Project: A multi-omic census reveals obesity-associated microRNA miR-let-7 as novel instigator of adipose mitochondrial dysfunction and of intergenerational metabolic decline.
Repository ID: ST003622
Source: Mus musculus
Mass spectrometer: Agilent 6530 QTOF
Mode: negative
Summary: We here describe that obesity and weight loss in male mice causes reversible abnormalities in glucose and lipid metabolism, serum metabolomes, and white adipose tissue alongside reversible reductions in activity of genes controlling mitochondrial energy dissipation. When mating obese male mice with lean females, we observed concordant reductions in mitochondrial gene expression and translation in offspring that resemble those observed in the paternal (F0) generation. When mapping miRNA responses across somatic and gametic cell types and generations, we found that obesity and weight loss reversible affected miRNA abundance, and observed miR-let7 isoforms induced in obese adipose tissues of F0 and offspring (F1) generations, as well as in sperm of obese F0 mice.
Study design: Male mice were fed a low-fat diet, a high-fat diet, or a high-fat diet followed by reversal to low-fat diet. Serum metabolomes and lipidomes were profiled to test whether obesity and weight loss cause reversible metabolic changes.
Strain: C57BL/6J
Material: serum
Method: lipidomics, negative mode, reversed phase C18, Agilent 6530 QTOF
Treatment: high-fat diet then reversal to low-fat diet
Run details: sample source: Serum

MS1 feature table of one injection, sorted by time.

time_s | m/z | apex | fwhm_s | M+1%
523 | 713.639 | 1.4e3 | 8 | -
523 | 520.966 | 1.2e3 | 13 | -
523 | 198.974 | 1.2e3 | 25 | -
523 | 423.140 | 1.2e3 | 3 | -
524 | 694.665 | 2.7e3 | 15 | -
524 | 730.643 | 1.5e3 | 10 | -
524 | 764.637 | 1.3e3 | 9 | 70
524 | 757.668 | 1.2e3 | 7 | -
524 | 726.662 | 1.2e3 | 12 | -
525 | 692.653 | 2.1e3 | 12 | 62
525 | 808.663 | 1.5e3 | 12 | 56
525 | 780.705 | 2.0e3 | 11 | 53
525 | 297.083 | 1.4e3 | 10 | -
525 | 415.303 | 1.3e3 | 5 | -
525 | 409.310 | 1.3e3 | 7 | -
525 | 301.007 | 1.2e3 | 44 | -
525 | 756.675 | 1.2e3 | 10 | -
526 | 440.998 | 1.6e3 | 25 | -
526 | 695.669 | 1.2e3 | 10 | -
527 | 319.229 | 1.3e3 | 40 | -
527 | 744.997 | 1.2e3 | 15 | -
527 | 366.991 | 1.4e3 | 7 | -
527 | 181.069 | 1.3e3 | 26 | -
527 | 269.246 | 1.2e3 | 7 | -
528 | 179.057 | 1.7e3 | 16 | -
528 | 447.028 | 1.7e3 | 18 | -
528 | 307.024 | 1.1e3 | 8 | -
528 | 155.004 | 2.7e3 | 8 | -
528 | 482.152 | 1.2e3 | 4 | -
529 | 113.070 | 2.7e3 | 34 | -
529 | 233.030 | 1.2e3 | 9 | -
529 | 283.030 | 2.7e3 | 74 | -
529 | 100.999 | 2.0e3 | 20 | -
529 | 240.096 | 1.3e3 | 14 | -
529 | 160.058 | 1.1e3 | 8 | -
530 | 320.999 | 2.3e3 | 20 | -
530 | 403.003 | 2.1e3 | 92 | -
530 | 423.135 | 1.4e3 | 7 | -
530 | 240.978 | 1.3e3 | 28 | -
530 | 731.011 | 1.2e3 | 36 | -
530 | 449.000 | 1.7e3 | 15 | -
531 | 499.168 | 1.5e3 | 76 | -
531 | 288.013 | 1.6e3 | 3 | -
531 | 202.031 | 1.4e3 | 6 | -
531 | 311.169 | 1.2e3 | 11 | -
532 | 305.212 | 2.4e3 | 6 | -
532 | 792.861 | 1.9e3 | 6 | -
532 | 656.885 | 1.3e3 | 19 | -
532 | 447.024 | 1.9e3 | 5 | -
532 | 297.085 | 1.5e3 | 10 | -
532 | 478.987 | 1.3e3 | 31 | -
532 | 520.966 | 1.3e3 | 4 | -
533 | 217.120 | 2.5e3 | 3 | -
533 | 130.943 | 1.6e3 | 21 | -
533 | 604.998 | 1.1e3 | 22 | -
533 | 353.203 | 1.9e3 | 7 | -
533 | 297.080 | 1.5e3 | 13 | -
533 | 356.964 | 1.2e3 | 27 | -
534 | 121.030 | 2.2e3 | 134 | -
534 | 225.017 | 1.7e3 | 5 | -
534 | 288.019 | 1.6e3 | 3 | -
534 | 466.306 | 1.2e3 | 30 | -
534 | 352.211 | 1.1e3 | 33 | -
535 | 154.999 | 2.5e3 | 9 | -
535 | 220.997 | 1.9e3 | 31 | -
535 | 155.028 | 1.5e3 | 3 | -
535 | 401.134 | 1.5e3 | 18 | -
536 | 546.017 | 1.8e3 | 63 | -
536 | 353.201 | 1.7e3 | 3 | -
536 | 197.962 | 1.6e3 | 94 | -
536 | 482.152 | 1.5e3 | 6 | -
536 | 366.999 | 1.4e3 | 12 | -
536 | 192.958 | 1.2e3 | 20 | -
536 | 198.975 | 1.4e3 | 15 | -
536 | 441.252 | 1.1e3 | 35 | -
538 | 182.987 | 1.3e3 | 29 | -
538 | 225.996 | 1.2e3 | 30 | -
538 | 853.694 | 1.2e3 | 6 | -
538 | 401.137 | 1.2e3 | 4 | -
538 | 852.689 | 1.2e3 | 9 | -
539 | 282.250 | 1.8e3 | 156 | -
539 | 299.143 | 1.3e3 | 9 | -
540 | 197.048 | 2.3e3 | 24 | -
540 | 768.704 | 1.6e3 | 11 | -
540 | 195.083 | 1.3e3 | 11 | -
540 | 430.154 | 1.2e3 | 139 | -
540 | 774.674 | 1.2e3 | 9 | -
540 | 706.668 | 1.2e3 | 9 | -
540 | 274.963 | 1.2e3 | 32 | -
541 | 403.006 | 2.3e3 | 8 | -
541 | 365.028 | 1.8e3 | 19 | -
541 | 567.008 | 1.7e3 | 79 | -
541 | 311.166 | 1.4e3 | 6 | -
542 | 223.138 | 2.9e3 | 5 | -
542 | 708.672 | 1.9e3 | 18 | -
542 | 376.103 | 1.7e3 | 4 | -
542 | 731.010 | 1.2e3 | 22 | -
542 | 239.001 | 1.2e3 | 3 | -
542 | 284.986 | 1.1e3 | 5 | -
542 | 499.031 | 1.3e3 | 20 | -
542 | 769.703 | 1.2e3 | 9 | -
543 | 277.182 | 1.7e3 | 27 | -
543 | 826.996 | 1.1e3 | 53 | -
543 | 219.005 | 1.7e3 | 20 | -
543 | 415.304 | 1.4e3 | 144 | -
544 | 305.214 | 2.7e3 | 11 | -
544 | 307.027 | 1.4e3 | 22 | -
544 | 142.114 | 1.1e3 | 18 | -
544 | 159.111 | 1.1e3 | 13 | -
544 | 301.007 | 1.6e3 | 17 | -
544 | 403.116 | 1.2e3 | 6 | -
545 | 288.015 | 1.6e3 | 8 | -
545 | 98.940 | 1.3e3 | 71 | -
545 | 101.001 | 2.2e3 | 27 | -
545 | 440.998 | 1.6e3 | 24 | -
545 | 365.022 | 1.5e3 | 5 | -
545 | 397.223 | 1.3e3 | 6 | -
545 | 225.992 | 1.1e3 | 4 | -
546 | 159.076 | 1.6e3 | 3 | -
546 | 423.134 | 1.3e3 | 2 | -
546 | 253.030 | 2.0e3 | 47 | -
546 | 489.282 | 1.7e3 | 28 | -
546 | 192.958 | 1.1e3 | 42 | -
547 | 160.058 | 1.4e3 | 28 | -
547 | 403.120 | 1.2e3 | 4 | -
547 | 736.679 | 1.9e3 | 10 | 52
547 | 611.309 | 1.4e3 | 99 | -
548 | 320.998 | 2.2e3 | 4 | -
548 | 155.025 | 1.6e3 | 4 | -
548 | 169.059 | 1.2e3 | 25 | -
548 | 179.055 | 1.8e3 | 60 | -
548 | 138.018 | 1.2e3 | 15 | -
549 | 383.168 | 1.2e3 | 6 | -
549 | 376.100 | 2.2e3 | 125 | -
549 | 447.028 | 1.9e3 | 15 | 29
549 | 365.030 | 1.7e3 | 7 | -
550 | 353.200 | 1.9e3 | 14 | -
550 | 499.032 | 1.3e3 | 4 | -
550 | 233.030 | 1.1e3 | 6 | -
550 | 374.992 | 3.3e3 | 220 | -
550 | 367.001 | 1.4e3 | 10 | -
551 | 305.214 | 2.3e3 | 6 | -
551 | 219.007 | 1.8e3 | 8 | -
551 | 656.882 | 1.4e3 | 9 | -
551 | 663.002 | 1.2e3 | 6 | -
552 | 209.003 | 3.2e3 | 169 | -
552 | 113.070 | 2.4e3 | 4 | -
553 | 269.240 | 1.2e3 | 10 | -
553 | 529.034 | 1.1e3 | 8 | -
553 | 465.012 | 1.1e3 | 37 | -
553 | 203.025 | 1.6e3 | 31 | -
553 | 366.996 | 1.6e3 | 16 | -
553 | 337.227 | 1.3e3 | 18 | -
553 | 311.168 | 1.2e3 | 13 | -
554 | 752.709 | 2.4e3 | 9 | 61
554 | 305.159 | 2.2e3 | 5 | -
554 | 159.113 | 1.2e3 | 9 | -
554 | 220.997 | 1.6e3 | 11 | -
555 | 319.229 | 1.2e3 | 5 | -
555 | 383.009 | 1.2e3 | 24 | -
555 | 195.082 | 1.3e3 | 18 | -
555 | 423.131 | 1.3e3 | 9 | -
555 | 227.200 | 1.3e3 | 19 | -
555 | 720.685 | 1.3e3 | 9 | 68
556 | 531.001 | 2.0e3 | 161 | -
556 | 198.975 | 1.4e3 | 16 | -
556 | 397.224 | 1.3e3 | 44 | -
556 | 448.998 | 2.1e3 | 18 | -
557 | 722.699 | 2.3e3 | 11 | 55
557 | 217.121 | 2.7e3 | 4 | -
557 | 454.117 | 1.4e3 | 10 | -
557 | 785.699 | 1.1e3 | 8 | -
558 | 782.722 | 3.1e3 | 9 | 56
558 | 288.016 | 2.0e3 | 4 | -
558 | 130.943 | 1.5e3 | 57 | -
558 | 758.677 | 1.2e3 | 10 | 65
558 | 836.697 | 1.5e3 | 11 | 50
558 | 478.992 | 1.3e3 | 6 | -
558 | 383.172 | 1.2e3 | 15 | -
558 | 319.227 | 1.2e3 | 16 | -
558 | 403.120 | 1.2e3 | 9 | -
559 | 155.000 | 2.6e3 | 15 | -
559 | 309.173 | 2.2e3 | 77 | -
559 | 808.735 | 1.8e3 | 10 | 55
559 | 234.974 | 1.2e3 | 7 | -
559 | 449.004 | 2.0e3 | 8 | -
559 | 311.170 | 1.3e3 | 4 | -
559 | 396.984 | 1.2e3 | 42 | -
559 | 302.998 | 1.2e3 | 18 | -
560 | 159.076 | 1.9e3 | 10 | -
560 | 447.026 | 1.8e3 | 15 | -
560 | 240.979 | 1.5e3 | 24 | -
560 | 421.159 | 1.5e3 | 2 | -
560 | 98.938 | 1.3e3 | 4 | -
560 | 274.961 | 1.2e3 | 14 | -
560 | 777.001 | 1.1e3 | 6 | -
560 | 202.030 | 1.5e3 | 9 | -
560 | 282.252 | 1.4e3 | 9 | -
560 | 745.001 | 1.1e3 | 28 | -
561 | 520.960 | 1.4e3 | 10 | -
561 | 240.095 | 1.5e3 | 23 | -
561 | 375.177 | 1.3e3 | 32 | -
561 | 390.002 | 1.3e3 | 35 | -
562 | 233.028 | 1.6e3 | 15 | -
562 | 301.007 | 1.5e3 | 35 | -
562 | 181.069 | 1.4e3 | 25 | -
562 | 401.131 | 1.3e3 | 10 | -
562 | 1079.978 | 1.2e3 | 11 | -
562 | 792.859 | 1.2e3 | 52 | -
562 | 656.882 | 1.2e3 | 7 | -
562 | 174.001 | 1.8e3 | 92 | -
562 | 965.997 | 1.2e3 | 19 | -
562 | 198.976 | 1.1e3 | 4 | -
563 | 482.149 | 1.6e3 | 32 | -
563 | 593.019 | 1.2e3 | 45 | -
563 | 356.964 | 1.2e3 | 11 | -
564 | 546.017 | 2.3e3 | 15 | -
564 | 448.998 | 2.0e3 | 8 | -
564 | 146.969 | 1.3e3 | 30 | -
564 | 352.211 | 1.3e3 | 61 | -
565 | 447.033 | 1.8e3 | 5 | -
565 | 203.026 | 1.8e3 | 6 | -
565 | 389.029 | 1.3e3 | 15 | -
566 | 220.996 | 1.7e3 | 11 | -
566 | 240.976 | 1.5e3 | 6 | -
566 | 138.020 | 1.1e3 | 18 | -
566 | 454.116 | 1.4e3 | 62 | -
566 | 783.019 | 1.1e3 | 64 | -
567 | 423.132 | 1.5e3 | 52 | -
567 | 634.039 | 1.4e3 | 7 | -
567 | 375.175 | 1.3e3 | 29 | -
567 | 307.998 | 1.1e3 | 19 | -
568 | 155.002 | 2.6e3 | 6 | -
568 | 879.046 | 1.1e3 | 4 | -
568 | 440.999 | 1.8e3 | 23 | -
568 | 225.016 | 1.7e3 | 20 | -
568 | 238.996 | 1.4e3 | 28 | -
568 | 311.166 | 1.1e3 | 11 | -
569 | 499.167 | 1.6e3 | 11 | -
569 | 146.971 | 1.5e3 | 24 | -
569 | 724.994 | 1.1e3 | 82 | -
569 | 98.938 | 1.1e3 | 7 | -
570 | 335.033 | 2.4e3 | 58 | -
570 | 282.974 | 1.1e3 | 14 | -
570 | 766.725 | 2.9e3 | 9 | 55
570 | 269.087 | 2.2e3 | 65 | -
570 | 233.032 | 1.3e3 | 3 | -
570 | 422.996 | 1.1e3 | 24 | -
571 | 701.020 | 2.5e3 | 74 | 26
571 | 449.004 | 1.7e3 | 3 | -
571 | 796.736 | 1.6e3 | 9 | 56
572 | 101.004 | 2.0e3 | 3 | -
572 | 421.157 | 1.7e3 | 28 | -
572 | 160.058 | 1.2e3 | 18 | -
572 | 487.303 | 1.1e3 | 44 | -
572 | 223.139 | 2.9e3 | 4 | -
573 | 277.182 | 1.7e3 | 9 | -
573 | 240.096 | 1.5e3 | 32 | -
573 | 364.975 | 1.3e3 | 32 | -
573 | 736.711 | 1.3e3 | 9 | 52
574 | 219.005 | 1.9e3 | 37 | -
574 | 302.999 | 1.2e3 | 35 | -
574 | 560.990 | 1.5e3 | 79 | -
575 | 203.024 | 1.6e3 | 8 | -
575 | 98.939 | 1.5e3 | 12 | -
575 | 965.998 | 1.1e3 | 15 | -
575 | 159.077 | 1.8e3 | 4 | -
575 | 202.030 | 1.4e3 | 12 | -
575 | 195.079 | 1.2e3 | 3 | -
575 | 826.997 | 1.2e3 | 15 | -
576 | 113.070 | 2.6e3 | 4 | -
576 | 366.991 | 1.4e3 | 6 | -
576 | 100.999 | 2.6e3 | 5 | -
576 | 307.026 | 1.5e3 | 8 | -
576 | 499.167 | 1.3e3 | 31 | -
576 | 159.111 | 1.1e3 | 14 | -
577 | 447.021 | 1.6e3 | 7 | -
577 | 605.002 | 1.4e3 | 49 | -
577 | 225.995 | 1.2e3 | 16 | -
578 | 353.202 | 1.8e3 | 51 | -
578 | 389.021 | 1.2e3 | 9 | -
578 | 403.121 | 1.2e3 | 7 | -
579 | 240.978 | 1.5e3 | 26 | -
579 | 687.004 | 1.3e3 | 33 | -
579 | 113.070 | 2.5e3 | 15 | -
579 | 529.031 | 1.2e3 | 4 | -
580 | 154.999 | 2.9e3 | 24 | -
580 | 269.088 | 2.2e3 | 11 | -
581 | 220.998 | 2.0e3 | 27 | -
581 | 409.307 | 1.6e3 | 12 | -
581 | 483.136 | 1.1e3 | 48 | -
582 | 358.996 | 2.4e3 | 73 | -
582 | 225.019 | 1.6e3 | 4 | -
582 | 297.081 | 1.5e3 | 46 | -
582 | 499.032 | 1.4e3 | 28 | -
582 | 403.115 | 1.2e3 | 9 | -
583 | 195.990 | 1.1e3 | 3 | -
583 | 203.100 | 1.1e3 | 5 | -
583 | 529.016 | 1.1e3 | 3 | -
583 | 288.012 | 1.8e3 | 11 | -
583 | 520.967 | 1.6e3 | 6 | -
583 | 520.908 | 1.5e3 | 9 | -
583 | 401.132 | 1.2e3 | 16 | -
583 | 367.005 | 1.2e3 | 3 | -
584 | 155.025 | 1.4e3 | 3 | -
584 | 269.086 | 2.2e3 | 6 | -
584 | 337.228 | 1.4e3 | 10 | -
584 | 675.020 | 1.2e3 | 34 | -
585 | 234.974 | 1.4e3 | 29 | -
585 | 389.022 | 1.2e3 | 5 | -
586 | 217.121 | 2.9e3 | 2 | -
586 | 766.727 | 2.2e3 | 9 | -
586 | 438.967 | 1.8e3 | 86 | -
586 | 520.956 | 1.6e3 | 5 | -
586 | 387.231 | 1.3e3 | 4 | -
587 | 810.752 | 2.2e3 | 9 | 58
587 | 767.728 | 1.4e3 | 8 | -
587 | 466.307 | 1.2e3 | 35 | -
588 | 750.731 | 2.0e3 | 9 | 56
588 | 365.029 | 1.9e3 | 22 | -
588 | 203.024 | 1.7e3 | 7 | -
588 | 389.286 | 1.5e3 | 3 | -
588 | 181.066 | 1.4e3 | 6 | -
588 | 139.004 | 1.1e3 | 21 | -
589 | 198.973 | 1.5e3 | 31 | -
589 | 553.031 | 1.1e3 | 7 | -
589 | 447.026 | 1.9e3 | 5 | -
589 | 150.998 | 1.5e3 | 23 | -
589 | 389.029 | 1.2e3 | 7 | -
590 | 202.030 | 1.8e3 | 17 | -
590 | 155.025 | 1.6e3 | 6 | -
590 | 471.020 | 1.1e3 | 12 | -
590 | 309.172 | 2.1e3 | 12 | -
590 | 499.035 | 1.6e3 | 10 | -
590 | 138.019 | 1.1e3 | 21 | -
591 | 390.001 | 1.2e3 | 13 | -
592 | 446.977 | 1.4e3 | 4 | -
593 | 478.985 | 1.4e3 | 7 | -
593 | 560.987 | 1.3e3 | 10 | -
593 | 382.129 | 1.2e3 | 39 | -
594 | 299.142 | 1.5e3 | 12 | -
594 | 182.987 | 1.4e3 | 14 | -
594 | 464.135 | 1.2e3 | 15 | -
594 | 1036.994 | 1.1e3 | 4 | -
594 | 155.003 | 2.5e3 | 8 | -
594 | 197.962 | 1.4e3 | 32 | -
594 | 403.121 | 1.3e3 | 6 | -
594 | 529.016 | 1.2e3 | 8 | -
594 | 471.028 | 1.2e3 | 3 | -
595 | 375.180 | 1.3e3 | 7 | -
595 | 225.019 | 1.6e3 | 14 | -
595 | 146.968 | 1.5e3 | 16 | -
595 | 389.998 | 1.3e3 | 2 | -
595 | 622.002 | 1.2e3 | 49 | -
595 | 203.098 | 1.1e3 | 4 | -
596 | 225.014 | 1.6e3 | 6 | -
596 | 238.997 | 1.3e3 | 14 | -
596 | 777.005 | 1.2e3 | 4 | -
596 | 159.076 | 2.0e3 | 18 | -
596 | 253.035 | 1.5e3 | 4 | -
596 | 383.008 | 1.2e3 | 13 | -
597 | 487.302 | 1.2e3 | 34 | -
597 | 238.998 | 1.7e3 | 3 | -
597 | 219.006 | 1.5e3 | 4 | -
597 | 403.117 | 1.3e3 | 18 | -
597 | 282.975 | 1.3e3 | 6 | -
597 | 159.109 | 1.2e3 | 6 | -
597 | 772.996 | 1.1e3 | 64 | -
598 | 276.991 | 2.9e3 | 132 | -
598 | 253.030 | 2.2e3 | 90 | -
598 | 396.983 | 1.3e3 | 27 | -
598 | 134.045 | 1.1e3 | 36 | -
598 | 401.131 | 1.3e3 | 7 | -
598 | 234.977 | 1.2e3 | 3 | -
599 | 113.070 | 2.6e3 | 84 | -
599 | 440.999 | 1.9e3 | 36 | -
599 | 301.007 | 1.5e3 | 34 | -
599 | 686.995 | 1.2e3 | 14 | -
599 | 581.033 | 1.2e3 | 4 | -
600 | 291.197 | 2.4e3 | 104 | -
600 | 130.943 | 1.3e3 | 84 | -
600 | 731.012 | 1.6e3 | 50 | -
600 | 146.971 | 1.4e3 | 5 | -
600 | 403.121 | 1.3e3 | 4 | -
601 | 634.036 | 1.9e3 | 72 | -
601 | 440.994 | 1.5e3 | 6 | -
601 | 195.082 | 1.3e3 | 14 | -
601 | 421.155 | 1.6e3 | 10 | -
601 | 397.224 | 1.2e3 | 22 | -
602 | 203.027 | 1.5e3 | 5 | -
602 | 182.989 | 1.1e3 | 27 | -
602 | 375.177 | 1.4e3 | 24 | -
602 | 389.022 | 1.3e3 | 10 | -
602 | 780.738 | 1.2e3 | 10 | -
602 | 465.011 | 1.1e3 | 17 | -
603 | 483.139 | 1.1e3 | 18 | -
603 | 340.125 | 1.5e3 | 5 | -
603 | 422.992 | 1.2e3 | 24 | -
604 | 478.987 | 1.8e3 | 82 | -
604 | 307.027 | 1.6e3 | 26 | -
